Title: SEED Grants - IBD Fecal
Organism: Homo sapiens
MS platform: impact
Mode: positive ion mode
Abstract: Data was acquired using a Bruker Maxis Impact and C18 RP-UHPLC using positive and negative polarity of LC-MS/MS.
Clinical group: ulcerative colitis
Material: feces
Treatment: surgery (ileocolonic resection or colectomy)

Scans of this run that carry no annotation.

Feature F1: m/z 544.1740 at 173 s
{"masses": [108.044,124.077,125.077,138.090,139.097,168.065,340.079,344.056,372.054,385.085,386.066,390.066,391.068,403.096,404.097,405.090,407.093,408.101,544.180],
 "heights": [3.6,17.9,3.8,41.5,5.5,5.8,5.7,3.9,7.4,15.5,6.3,18.7,3.7,100.0,19.6,13.7,16.5,7.1,4.7]}

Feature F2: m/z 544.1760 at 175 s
{"masses": [124.076,126.089,138.092,139.093,168.065,308.096,330.043,340.084,344.059,372.055,373.057,385.087,386.078,387.073,390.065,391.065,403.097,404.099,405.093,407.094,408.098],
 "heights": [10.6,2.7,42.7,4.3,3.1,2.2,2.4,4.7,6.1,5.5,2.2,13.5,2.6,2.2,14.5,2.7,100.0,24.3,6.9,15.0,3.0]}

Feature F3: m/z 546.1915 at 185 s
{"masses": [83.086,126.092,138.091,385.087,386.085,387.085,390.063,403.097,404.099,405.094,407.094,546.193],
 "heights": [2.2,3.7,3.9,12.6,3.1,2.0,2.7,100.0,27.1,6.3,2.4,3.6]}

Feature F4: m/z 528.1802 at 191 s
{"masses": [138.093,326.053,371.070,389.081,390.085,391.095,392.100,403.096,483.163,493.148,511.152,512.152,525.290,526.291,528.181],
 "heights": [6.5,3.5,2.0,10.4,4.2,3.6,2.1,7.5,2.3,3.0,9.8,2.5,100.0,38.5,38.0]}

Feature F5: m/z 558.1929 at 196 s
{"masses": [124.077,126.092,138.092,168.068,215.141,385.085,386.091,403.097,404.100,405.096,421.111],
 "heights": [4.8,2.2,8.6,2.1,2.7,10.7,3.0,100.0,22.9,5.1,5.3]}

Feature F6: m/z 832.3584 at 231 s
{"masses": [124.075,180.103,181.105,303.171,304.174,403.097,528.181,529.179,530.196,830.341],
 "heights": [4.8,100.0,9.9,96.9,18.3,5.9,8.7,2.5,4.5,2.1]}

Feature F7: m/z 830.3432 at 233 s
{"masses": [124.075,180.103,181.105,299.139,303.171,304.174,391.093,403.096,528.179,529.187,530.190,585.268,586.273,830.336],
 "heights": [3.4,96.9,10.2,2.7,100.0,18.4,2.6,9.3,9.4,2.7,4.0,6.8,3.2,2.6]}

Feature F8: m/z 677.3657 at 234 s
{"masses": [133.088,180.102,305.155,430.198,674.358,674.855,675.353,677.365],
 "heights": [4.5,7.4,3.9,7.1,26.7,22.7,12.9,100.0]}

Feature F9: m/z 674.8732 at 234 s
{"masses": [133.085,177.114,180.104,393.205,430.199,553.263],
 "heights": [100.0,28.2,46.9,34.6,48.3,28.2]}

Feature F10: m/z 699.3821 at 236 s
{"masses": [133.086,180.102,261.131,393.207,437.238,481.258,696.368,696.868,697.371,697.856,699.379],
 "heights": [4.6,9.9,3.9,7.0,3.7,7.9,20.2,25.2,9.3,3.5,100.0]}

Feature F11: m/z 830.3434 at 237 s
{"masses": [124.077,180.103,181.106,303.171,304.175,305.183,391.094,403.097,404.102,528.180,529.184],
 "heights": [4.4,100.0,10.4,76.4,16.1,3.9,2.3,12.4,2.9,13.2,4.9]}

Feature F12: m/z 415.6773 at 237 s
{"masses": [120.080,124.078,138.093,163.087,180.103,181.105,232.089,233.121,254.127,299.135,303.172,340.068,385.086,386.085,391.098,403.097,404.100,405.105],
 "heights": [6.9,9.7,18.2,14.6,100.0,13.8,5.5,11.4,7.8,5.7,6.9,7.4,47.4,13.9,5.5,95.5,27.5,5.5]}

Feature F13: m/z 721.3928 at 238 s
{"masses": [133.087,180.102,261.133,303.170,393.209,437.237,472.209,473.213,474.220,481.263,525.289,595.275,718.383,718.880,719.378,721.389],
 "heights": [6.2,14.9,3.9,6.0,3.6,4.7,43.1,6.8,3.9,4.6,4.5,7.3,24.3,25.1,14.1,100.0]}

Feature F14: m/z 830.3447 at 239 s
{"masses": [124.077,180.103,181.105,301.155,303.171,304.174,305.183,403.097,404.101,528.180,529.184],
 "heights": [2.9,100.0,9.7,3.4,54.5,12.2,3.9,12.0,2.5,12.8,3.9]}

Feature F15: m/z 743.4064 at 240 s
{"masses": [89.061,133.086,177.110,180.103,287.156,303.170,437.240,586.148,622.027,740.397,740.895,743.404],
 "heights": [7.3,23.2,7.1,12.2,7.6,6.0,7.7,5.4,18.6,16.3,20.7,100.0]}

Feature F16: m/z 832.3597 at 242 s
{"masses": [180.103,181.106,303.172,304.175,305.186,391.097,403.097,404.102,528.180,529.184,530.195],
 "heights": [100.0,11.2,39.0,9.1,6.6,2.3,15.3,3.9,15.4,4.2,4.8]}

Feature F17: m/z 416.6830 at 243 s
{"masses": [124.075,126.092,138.091,163.088,180.103,181.106,238.020,289.118,290.103,294.141,295.143,303.171,385.086,386.090,403.096,404.099,405.112,406.107],
 "heights": [13.6,3.9,7.3,5.1,100.0,13.0,5.0,4.1,3.5,5.0,7.2,6.2,33.2,8.1,64.7,24.4,7.5,3.7]}

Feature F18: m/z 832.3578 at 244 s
{"masses": [124.076,180.103,181.106,303.171,304.175,305.184,391.097,403.097,404.100,528.180,529.184,530.196,531.198],
 "heights": [3.6,100.0,11.7,67.4,12.8,4.7,3.0,12.9,3.2,13.9,4.9,9.3,2.8]}

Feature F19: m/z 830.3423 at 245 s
{"masses": [124.076,180.103,181.106,303.172,304.175,305.181,391.096,403.098,404.101,528.181,529.184,530.192],
 "heights": [4.4,100.0,11.0,77.0,15.7,2.7,2.8,14.7,3.2,14.5,4.3,4.9]}

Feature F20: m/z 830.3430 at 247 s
{"masses": [124.076,180.103,181.106,303.171,304.175,305.178,391.097,403.097,404.099,528.180,529.184,530.194],
 "heights": [5.2,100.0,12.0,88.0,16.6,2.1,2.4,14.3,2.9,13.3,4.3,6.3]}

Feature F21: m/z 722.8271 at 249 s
{"masses": [180.103,263.136,303.172,304.173,343.166,344.173,345.177,407.064,413.077,425.077,426.081,427.071,466.234,467.242,469.259,470.258,550.162,551.164,552.175,553.174,591.316,592.317,593.328,594.335,595.348,596.363],
 "heights": [38.1,6.4,18.7,5.4,100.0,32.9,6.4,8.5,12.5,78.6,17.6,14.3,9.6,6.5,6.9,8.5,40.3,15.9,26.8,7.2,52.1,24.3,21.6,16.5,18.2,7.7]}

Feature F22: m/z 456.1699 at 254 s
{"masses": [120.080,124.079,138.093,180.103,181.106,219.044,237.053,242.072,255.066,303.168,349.145,362.141,367.156,425.040,441.041,443.057,444.066,447.055],
 "heights": [3.6,5.7,8.1,100.0,14.0,3.5,3.8,2.3,3.6,3.2,2.6,2.0,2.8,2.3,6.0,12.2,3.4,4.8]}

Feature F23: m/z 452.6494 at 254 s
{"masses": [124.077,125.084,138.091,156.078,180.103,181.103,224.062,237.057,255.063,303.173,367.143,404.293,443.061,450.301],
 "heights": [10.5,4.2,3.6,5.2,100.0,5.6,4.0,6.3,4.6,5.5,4.1,8.3,11.1,13.8]}

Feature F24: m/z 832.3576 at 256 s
{"masses": [180.103,181.106,303.171,304.174,305.187,403.097,528.180,530.196,531.198],
 "heights": [100.0,11.6,23.1,4.4,9.2,4.1,4.2,16.6,4.8]}

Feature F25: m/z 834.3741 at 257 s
{"masses": [180.103,181.106,303.172,304.175,305.186,403.097,528.181,529.184,530.196,531.198],
 "heights": [100.0,12.4,19.5,5.2,9.6,4.9,4.8,2.0,13.5,4.6]}

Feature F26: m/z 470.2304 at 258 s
{"masses": [180.104,284.124,317.153,327.132,345.147,346.151,347.163],
 "heights": [10.8,6.4,5.1,6.0,100.0,23.8,6.7]}

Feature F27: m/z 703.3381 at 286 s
{"masses": [289.120,343.168,344.170,381.147,441.175,453.167,454.175,455.179,456.177,466.229,468.244,469.254,578.250,579.252,580.259,591.316,592.317,593.331,703.331],
 "heights": [10.2,61.7,26.2,5.5,6.2,41.5,37.1,47.2,12.9,5.2,6.8,12.4,100.0,43.3,12.8,49.2,21.7,28.0,47.8]}

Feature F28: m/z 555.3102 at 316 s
{"masses": [85.029,91.054,119.088,130.087,133.103,144.100,183.067,189.162,203.181,274.107,333.206,334.217,394.300,396.226,413.243,426.263,431.252,449.259,511.204,555.312],
 "heights": [7.1,4.9,6.0,12.5,6.6,7.4,4.9,6.3,7.4,7.0,14.2,5.0,6.1,4.3,6.4,5.6,7.0,5.1,4.5,100.0]}

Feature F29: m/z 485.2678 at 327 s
{"masses": [103.040,162.113,163.115,324.164,342.175,426.193,427.194],
 "heights": [3.1,100.0,10.3,6.9,5.1,12.3,4.2]}

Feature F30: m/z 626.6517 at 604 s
{"masses": [190.901,265.945,349.964,352.951,353.958,393.968,394.975,414.976,415.977,416.968,456.991,457.990,476.996,477.989,478.993,540.006,541.008,542.019,543.012,558.023,559.019,560.027,622.021,623.032,624.032,625.035],
 "heights": [8.1,2.8,2.1,2.4,2.3,2.1,2.7,4.1,2.4,2.8,2.7,2.2,2.7,4.5,5.9,3.1,17.4,3.1,2.0,3.2,5.7,3.0,4.9,100.0,69.3,7.7]}

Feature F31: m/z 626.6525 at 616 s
{"masses": [190.903,331.956,393.971,394.974,415.978,456.987,457.985,476.997,477.988,478.993,479.991,540.003,541.013,542.014,559.020,622.026,623.032,624.034,625.036],
 "heights": [6.5,2.4,3.6,3.2,3.2,2.6,2.1,3.9,3.7,5.4,2.1,4.9,12.4,6.1,6.9,5.4,100.0,69.8,8.1]}
